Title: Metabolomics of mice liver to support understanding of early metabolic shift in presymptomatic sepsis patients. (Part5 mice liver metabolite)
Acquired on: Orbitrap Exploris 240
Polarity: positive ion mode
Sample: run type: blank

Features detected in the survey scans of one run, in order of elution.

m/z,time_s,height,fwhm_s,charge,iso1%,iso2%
158.118,824,5.6e4,4,-,-,-
133.959,824,5.4e4,13,-,-,-
288.290,825,5.9e4,22,-,-,-
304.941,825,5.8e4,7,-,-,-
361.222,825,5.7e4,10,-,-,-
141.001,825,5.6e4,5,-,-,-
348.311,825,5.1e4,4,-,-,-
149.972,825,5.0e4,8,-,-,-
340.394,826,1.3e5,18,-,-,-
97.101,826,6.6e4,26,-,-,-
135.102,826,6.1e4,16,-,-,-
330.009,826,6.0e4,9,-,-,-
187.096,826,5.8e4,12,-,-,-
337.932,826,5.6e4,12,-,-,-
628.499,826,1.6e5,9,-,-,-
804.490,826,6.7e4,7,-,-,-
379.282,826,6.6e4,3,-,-,-
701.410,826,5.8e4,6,-,-,-
557.348,827,9.3e4,34,-,-,-
367.376,827,8.0e4,14,-,-,-
285.206,827,5.7e4,10,-,-,-
268.227,827,5.6e4,11,-,-,-
192.008,827,5.3e4,9,-,-,-
187.133,828,6.6e4,26,-,-,-
143.107,828,6.5e4,19,-,-,-
402.358,828,6.3e4,10,-,-,-
549.507,828,5.7e4,5,-,-,-
230.890,828,5.4e4,14,-,-,-
514.789,828,4.6e4,9,-,-,-
472.781,828,6.8e4,19,-,-,-
719.703,828,5.9e4,3,-,-,-
88.087,828,5.5e4,5,-,-,-
281.246,829,1.4e5,8,-,-,-
246.862,829,7.9e4,46,-,-,-
196.126,829,6.8e4,26,-,-,-
355.287,829,4.7e4,8,-,-,-
584.473,830,2.3e5,8,-,-,-
388.355,830,7.0e4,15,-,-,-
434.852,830,6.9e4,43,-,-,-
150.112,830,6.7e4,23,-,-,-
528.768,830,6.7e4,9,-,-,-
464.431,830,6.6e4,14,-,-,-
380.337,830,6.4e4,11,-,-,-
617.385,830,5.2e4,5,-,-,-
296.899,830,7.2e4,20,-,-,-
760.463,831,7.8e4,13,-,-,-
297.242,831,6.0e4,14,-,-,-
585.477,832,7.9e4,4,-,-,-
185.154,832,6.0e4,15,-,-,-
67.054,833,7.2e4,22,-,-,-
402.358,833,5.7e4,12,-,-,-
716.438,834,7.7e4,9,-,-,-
174.962,834,6.9e4,5,-,-,-
142.123,834,6.5e4,10,-,-,-
113.096,834,8.4e4,33,-,-,-
365.303,834,7.5e4,22,-,-,-
300.290,834,7.5e4,3,-,-,-
207.159,834,6.5e4,7,-,-,-
246.178,834,6.4e4,16,-,-,-
155.047,834,6.2e4,10,-,-,-
573.358,834,6.2e4,9,-,-,-
347.125,834,6.1e4,11,-,-,-
129.048,834,5.9e4,4,-,-,-
277.201,834,5.1e4,9,-,-,-
540.447,835,2.5e5,7,1,31,-
281.912,835,1.1e5,217,-,-,-
431.777,835,8.2e4,6,-,-,-
331.889,835,8.0e4,5,-,-,-
197.117,835,6.7e4,15,-,-,-
359.352,835,6.5e4,12,-,-,-
337.271,835,6.5e4,9,-,-,-
187.096,835,6.0e4,5,-,-,-
285.206,835,5.9e4,3,-,-,-
141.001,835,5.3e4,6,-,-,-
308.295,836,9.5e4,7,-,-,-
103.075,836,8.1e4,51,-,-,-
565.855,836,8.1e4,14,-,-,-
524.415,836,7.4e4,5,-,-,-
287.269,836,7.3e4,26,-,-,-
135.969,836,6.1e4,9,-,-,-
225.185,836,6.1e4,7,-,-,-
278.246,836,5.8e4,5,-,-,-
89.085,836,8.7e4,284,-,-,-
246.243,836,5.4e4,9,-,-,-
202.144,836,5.4e4,6,-,-,-
470.812,837,8.3e4,20,-,-,-
199.133,837,6.7e4,26,-,-,-
206.988,837,6.2e4,9,-,-,-
617.384,837,6.2e4,5,-,-,-
177.956,838,8.4e4,34,-,-,-
503.799,838,7.4e4,69,-,-,-
304.905,838,6.7e4,7,-,-,-
361.222,838,6.0e4,7,-,-,-
551.345,838,6.6e4,4,-,-,-
439.379,838,5.7e4,9,-,-,-
614.484,838,5.3e4,10,-,-,-
163.075,839,7.8e4,40,-,-,-
268.227,839,5.5e4,5,-,-,-
496.421,840,2.9e5,8,1,29,-
125.032,840,8.3e4,35,-,-,-
172.170,840,7.6e4,39,-,-,-
181.987,840,7.5e4,8,-,-,-
309.937,840,5.6e4,8,-,-,-
489.315,840,5.3e4,9,-,-,-
612.468,840,8.6e4,7,-,-,-
684.203,840,7.1e4,8,-,-,-
445.288,840,5.6e4,7,-,-,-
318.264,840,5.2e4,7,-,-,-
804.490,841,8.2e4,15,-,-,-
70.073,841,7.5e4,20,-,-,-
112.039,841,7.3e4,16,-,-,-
570.458,841,7.1e4,30,-,-,-
114.055,841,6.4e4,14,-,-,-
332.290,841,5.3e4,6,-,-,-
380.337,841,7.1e4,9,-,-,-
716.437,841,6.8e4,5,-,-,-
218.211,841,6.4e4,15,-,-,-
694.496,842,7.7e4,3,-,-,-
452.395,843,3.1e5,7,1,28,-
127.075,843,8.3e4,38,-,-,-
513.417,843,6.2e4,10,-,-,-
532.710,843,6.0e4,7,-,-,-
477.802,843,5.6e4,10,-,-,-
303.289,843,2.6e5,7,-,-,-
420.405,843,6.8e4,10,-,-,-
103.050,843,6.0e4,3,-,-,-
257.247,843,5.9e4,21,-,-,-
670.233,844,2.4e5,46,-,-,-
655.262,844,1.7e5,41,-,-,-
568.442,844,8.6e4,9,-,-,-
391.341,844,7.2e4,7,-,-,-
121.954,844,6.7e4,18,-,-,-
96.044,844,6.3e4,23,-,-,-
549.507,844,6.1e4,16,-,-,-
649.303,845,3.1e5,45,-,-,-
632.277,845,2.6e5,45,1,35,-
408.368,845,2.1e5,7,-,-,-
168.102,845,6.8e4,15,-,-,-
518.813,845,6.3e4,13,-,-,-
308.279,845,6.0e4,9,-,-,-
154.123,845,5.3e4,5,-,-,-
142.123,845,5.3e4,7,-,-,-
446.802,845,5.2e4,5,-,-,-
369.384,845,7.4e4,9,-,-,-
320.316,845,6.7e4,4,-,-,-
328.011,845,6.5e4,7,-,-,-
700.261,845,5.7e4,10,-,-,-
518.369,846,8.3e4,10,-,-,-
331.889,846,7.6e4,20,-,-,-
394.352,846,6.7e4,26,-,-,-
431.777,846,6.5e4,9,-,-,-
183.138,847,8.0e4,63,-,-,-
183.174,847,7.2e4,20,-,-,-
477.302,847,7.2e4,3,-,-,-
347.316,847,1.6e5,7,-,-,-
650.307,847,9.3e4,51,-,-,-
786.600,847,6.8e4,9,-,-,-
143.107,847,6.7e4,13,-,-,-
445.288,847,6.0e4,9,-,-,-
200.164,847,5.0e4,8,-,-,-
219.138,847,5.0e4,7,-,-,-
364.342,848,1.5e5,7,-,-,-
587.868,848,6.5e4,7,-,-,-
233.175,848,5.8e4,6,-,-,-
297.279,849,1.7e5,11,-,-,-
671.236,849,7.6e4,32,-,-,-
320.920,849,6.9e4,18,-,-,-
154.123,849,6.7e4,6,-,-,-
267.231,849,5.5e4,5,-,-,-
322.210,849,4.6e4,5,-,-,-
123.055,850,7.8e4,18,-,-,-
524.416,850,7.7e4,9,-,-,-
106.086,850,7.6e4,20,-,-,-
518.813,850,7.4e4,9,-,-,-
237.185,850,7.1e4,24,-,-,-
172.170,850,6.7e4,24,-,-,-
272.258,850,6.5e4,12,-,-,-
609.881,850,6.2e4,7,-,-,-
207.174,850,6.1e4,12,-,-,-
103.075,850,5.6e4,12,-,-,-
472.781,851,7.3e4,10,-,-,-
347.125,851,6.8e4,6,-,-,-
489.314,851,6.5e4,6,-,-,-
446.802,851,6.3e4,7,-,-,-
135.969,851,6.7e4,7,-,-,-
112.039,851,5.6e4,7,-,-,-
455.287,851,5.4e4,9,-,-,-
225.111,851,5.2e4,12,-,-,-
184.133,852,7.4e4,13,-,-,-
601.374,852,7.0e4,20,-,-,-
253.946,852,6.2e4,7,-,-,-
782.569,852,5.9e4,3,-,-,-
136.990,853,9.2e4,144,-,-,-
119.086,853,7.8e4,9,-,-,-
319.284,853,6.7e4,61,-,-,-
244.227,853,6.7e4,11,-,-,-
206.988,853,6.0e4,11,-,-,-
125.107,854,4.8e4,7,-,-,-
184.144,855,6.0e4,7,-,-,-
337.932,855,5.7e4,8,-,-,-
554.410,855,9.6e4,30,-,-,-
369.384,855,7.7e4,17,-,-,-
549.455,855,6.3e4,21,-,-,-
129.048,855,6.3e4,13,-,-,-
225.185,855,6.2e4,22,-,-,-
499.765,855,5.9e4,7,-,-,-
716.437,855,5.1e4,6,-,-,-
701.409,856,7.5e4,5,-,-,-
848.516,857,6.3e4,8,-,-,-
700.261,857,6.0e4,9,-,-,-
121.954,857,5.5e4,9,-,-,-
543.842,857,8.2e4,34,-,-,-
313.177,857,7.4e4,9,-,-,-
469.329,857,7.3e4,29,-,-,-
565.855,857,7.1e4,16,-,-,-
600.698,857,5.7e4,7,-,-,-
308.280,857,5.6e4,9,-,-,-
175.096,857,4.7e4,5,-,-,-
491.309,858,9.7e4,51,-,-,-
156.102,858,5.2e4,9,-,-,-
422.311,859,6.1e4,8,-,-,-
431.777,859,5.5e4,7,-,-,-
700.427,859,5.3e4,5,-,-,-
96.044,859,6.5e4,5,-,-,-
315.253,859,6.2e4,5,-,-,-
786.600,859,6.1e4,11,-,-,-
184.144,859,5.6e4,5,-,-,-
142.086,859,5.3e4,7,-,-,-
762.592,860,8.9e4,23,-,-,-
111.080,860,8.6e4,60,-,-,-
150.112,860,7.2e4,32,-,-,-
455.287,860,6.8e4,4,-,-,-
595.371,860,6.0e4,12,-,-,-
112.039,860,5.4e4,3,-,-,-
521.773,860,1.8e5,6,-,-,-
402.358,860,8.1e4,9,-,-,-
448.350,860,7.5e4,47,-,-,-
113.096,860,7.2e4,41,-,-,-
566.570,860,7.1e4,10,-,-,-
343.296,860,6.9e4,12,-,-,-
549.507,860,6.4e4,3,-,-,-
434.852,861,8.4e4,18,-,-,-
587.868,861,7.5e4,11,-,-,-
637.469,861,7.5e4,5,-,-,-
103.075,861,7.3e4,13,-,-,-
435.346,861,5.2e4,5,-,-,-
457.329,862,8.3e4,5,-,-,-
258.214,862,8.2e4,52,-,-,-
300.290,862,7.7e4,11,-,-,-
417.336,862,5.7e4,5,-,-,-
446.802,862,5.4e4,3,-,-,-
326.147,862,6.8e4,12,-,-,-
439.379,863,7.0e4,34,-,-,-
187.096,863,6.6e4,26,-,-,-
513.416,863,6.4e4,18,-,-,-
309.937,863,5.6e4,8,-,-,-
229.143,864,9.3e4,24,-,-,-
220.935,864,7.3e4,3,-,-,-
233.175,864,6.1e4,8,-,-,-
193.159,864,5.6e4,9,-,-,-
185.154,864,5.3e4,7,-,-,-
190.988,864,9.7e4,38,-,-,-
570.458,864,7.5e4,25,-,-,-
313.177,864,6.6e4,7,-,-,-
631.894,864,5.0e4,7,-,-,-
371.226,865,9.1e4,15,-,-,-
341.268,865,8.6e4,6,-,-,-
272.258,865,8.1e4,36,-,-,-
153.127,865,7.6e4,37,-,-,-
407.186,865,7.2e4,10,-,-,-
237.221,865,6.3e4,21,-,-,-
691.350,866,8.0e4,19,-,-,-
215.070,866,7.2e4,15,-,-,-
591.496,866,6.9e4,13,-,-,-
200.165,866,6.0e4,6,-,-,-
88.022,866,6.5e4,11,-,-,-
496.421,866,6.3e4,18,-,-,-
320.920,866,5.6e4,14,-,-,-
506.191,866,5.5e4,5,-,-,-
117.018,867,7.8e4,4,-,-,-
380.301,867,7.8e4,11,-,-,-
397.271,867,7.4e4,15,-,-,-
206.988,868,7.2e4,16,-,-,-
285.206,868,7.2e4,11,-,-,-
184.133,868,6.7e4,14,-,-,-
440.268,868,5.9e4,9,-,-,-
553.116,868,7.7e4,9,-,-,-
207.159,868,7.5e4,13,-,-,-
253.143,868,7.0e4,70,-,-,-
127.112,868,6.6e4,12,-,-,-
361.222,868,6.3e4,21,-,-,-
337.932,868,6.2e4,14,-,-,-
168.102,868,6.2e4,10,-,-,-
245.051,868,5.6e4,13,-,-,-
356.279,869,1.9e5,7,-,-,-
475.173,869,7.8e4,10,-,-,-
257.247,869,7.7e4,7,-,-,-
141.001,869,6.3e4,25,-,-,-
549.507,869,5.8e4,13,-,-,-
587.868,869,5.6e4,3,-,-,-
600.698,869,5.3e4,7,-,-,-
210.110,870,6.8e4,13,-,-,-
215.127,870,6.1e4,10,-,-,-
158.118,870,5.8e4,22,-,-,-
221.153,870,4.9e4,6,-,-,-
507.793,870,3.6e5,3,-,-,-
521.773,870,3.2e5,4,-,-,-
517.778,870,9.1e4,55,-,-,-
148.977,870,8.8e4,9,-,-,-
106.086,870,6.8e4,7,-,-,-
203.107,870,5.6e4,7,-,-,-
511.327,871,6.3e4,3,-,-,-
315.253,871,5.4e4,10,-,-,-
415.211,872,7.5e4,28,-,-,-
119.086,872,7.0e4,17,-,-,-
125.032,872,6.6e4,5,-,-,-
189.112,872,8.7e4,219,-,-,-
89.964,872,7.2e4,30,-,-,-
187.133,872,6.7e4,21,-,-,-
469.295,872,6.5e4,8,-,-,-
481.891,872,6.5e4,27,-,-,-
87.077,873,2.7e5,3,-,-,-
112.039,873,7.2e4,13,-,-,-
143.107,873,6.4e4,9,-,-,-
447.282,873,6.2e4,11,-,-,-
270.279,873,5.3e4,11,-,-,-
563.466,873,5.1e4,7,-,-,-
848.516,874,7.3e4,5,-,-,-
631.392,874,6.6e4,13,-,-,-
196.126,874,6.1e4,5,-,-,-
123.055,874,6.1e4,23,-,-,-
573.358,874,8.1e4,13,-,-,-
760.464,874,8.1e4,50,-,-,-
193.159,874,5.7e4,5,-,-,-
557.348,875,8.3e4,30,-,-,-
297.242,876,6.8e4,49,-,-,-
397.271,876,6.5e4,3,-,-,-
192.008,876,5.7e4,3,-,-,-
183.174,877,8.0e4,29,-,-,-
97.101,877,7.3e4,26,-,-,-
608.385,877,5.8e4,4,-,-,-
257.248,877,5.6e4,5,-,-,-
163.112,877,5.5e4,7,-,-,-
85.101,878,7.2e4,32,-,-,-
246.178,878,7.1e4,33,-,-,-
786.600,878,6.8e4,11,-,-,-
566.570,878,5.9e4,11,-,-,-
135.080,878,5.7e4,10,-,-,-
175.036,878,5.4e4,7,-,-,-
287.269,878,5.1e4,3,-,-,-
471.795,878,1.4e5,4,-,-,-
334.308,878,1.1e5,14,-,-,-
181.987,878,8.4e4,8,-,-,-
587.869,878,6.3e4,3,-,-,-
610.184,878,5.4e4,7,-,-,-
503.799,879,9.0e4,14,-,-,-
199.133,879,7.9e4,19,-,-,-
431.777,879,6.9e4,8,-,-,-
207.174,879,6.7e4,8,-,-,-
152.969,879,5.7e4,3,-,-,-
380.301,879,5.6e4,9,-,-,-
336.311,879,5.0e4,6,-,-,-
415.211,880,8.5e4,7,-,-,-
369.384,880,6.7e4,15,-,-,-
556.442,880,5.7e4,7,-,-,-
73.969,880,5.2e4,7,-,-,-
314.333,880,8.2e4,9,-,-,-
88.022,880,6.6e4,13,-,-,-
244.227,880,6.2e4,21,-,-,-
93.070,880,6.1e4,15,-,-,-
645.401,880,5.8e4,7,-,-,-
543.842,881,1.1e5,14,-,-,-
365.303,881,7.3e4,43,-,-,-
518.812,881,7.3e4,27,-,-,-
215.126,881,7.1e4,3,-,-,-
328.012,881,5.7e4,8,-,-,-
343.296,882,7.3e4,15,-,-,-
285.206,882,6.5e4,6,-,-,-
551.345,882,6.9e4,15,-,-,-
230.183,882,6.5e4,4,-,-,-
445.288,882,6.4e4,4,-,-,-
440.267,882,6.1e4,18,-,-,-
348.311,884,5.9e4,8,-,-,-
230.890,884,5.8e4,7,-,-,-
491.309,884,8.5e4,28,-,-,-
237.148,884,6.1e4,6,-,-,-
269.137,884,6.1e4,3,-,-,-
625.237,884,4.9e4,6,-,-,-
289.274,885,8.4e4,24,-,-,-
472.780,885,7.6e4,25,-,-,-
609.881,885,7.3e4,12,-,-,-
287.269,885,6.5e4,9,-,-,-
184.133,885,5.7e4,4,-,-,-
241.143,885,5.2e4,5,-,-,-
185.154,886,6.3e4,3,-,-,-
601.374,886,6.1e4,9,-,-,-
528.768,886,7.3e4,18,-,-,-
199.133,886,6.3e4,5,-,-,-
225.185,886,6.2e4,12,-,-,-
397.271,886,5.3e4,8,-,-,-
